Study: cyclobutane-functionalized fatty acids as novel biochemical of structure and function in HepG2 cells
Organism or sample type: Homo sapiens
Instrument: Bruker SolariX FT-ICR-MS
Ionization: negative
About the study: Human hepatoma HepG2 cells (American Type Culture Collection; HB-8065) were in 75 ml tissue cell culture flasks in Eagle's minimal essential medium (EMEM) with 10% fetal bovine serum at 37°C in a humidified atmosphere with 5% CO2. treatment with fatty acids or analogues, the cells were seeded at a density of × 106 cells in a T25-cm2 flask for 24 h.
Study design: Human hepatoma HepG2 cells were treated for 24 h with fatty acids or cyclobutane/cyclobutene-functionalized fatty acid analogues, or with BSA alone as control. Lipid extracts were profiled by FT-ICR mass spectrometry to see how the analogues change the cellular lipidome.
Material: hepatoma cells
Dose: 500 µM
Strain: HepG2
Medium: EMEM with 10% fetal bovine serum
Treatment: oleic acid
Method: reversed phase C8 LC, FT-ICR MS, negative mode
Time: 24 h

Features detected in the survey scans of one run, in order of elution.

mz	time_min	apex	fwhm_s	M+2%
719.529	51.13	8.8e4	9	-
968.553	51.17	1.0e5	25	-
1034.524	51.19	1.1e5	10	-
981.101	51.19	9.9e4	15	-
940.524	51.20	9.5e4	12	-
896.540	51.20	9.4e4	6	-
268.875	51.26	1.2e5	44	-
415.307	51.26	6.5e4	8	-
806.542	51.32	8.8e4	14	-
830.604	51.35	9.9e4	10	-
1034.523	51.36	9.8e4	5	-
764.528	51.39	9.6e4	18	-
831.596	51.44	1.3e5	46	-
940.525	51.47	1.2e5	14	-
830.527	51.47	8.3e4	9	-
718.525	51.48	9.3e4	4	-
830.604	51.51	1.1e5	14	-
268.203	51.59	1.2e5	46	-
223.036	51.65	6.5e4	9	-
415.306	51.66	7.0e4	8	-
775.579	51.71	9.0e4	9	-
223.036	52.33	5.9e4	16	-
981.101	52.47	1.3e5	34	-
649.915	52.54	6.4e4	8	-
669.059	52.66	7.3e4	5	-
649.902	52.83	7.1e4	4	-
649.433	52.87	7.0e4	8	-
981.101	54.94	1.1e5	8	-
649.839	55.03	5.5e4	8	-
981.101	55.33	1.0e5	19	-
649.446	55.93	9.1e4	12	-
981.102	55.97	1.2e5	13	-
981.102	56.51	9.7e4	24	-
223.036	56.84	5.2e4	5	-
981.100	58.81	1.2e5	13	-
223.036	58.83	6.5e4	8	-
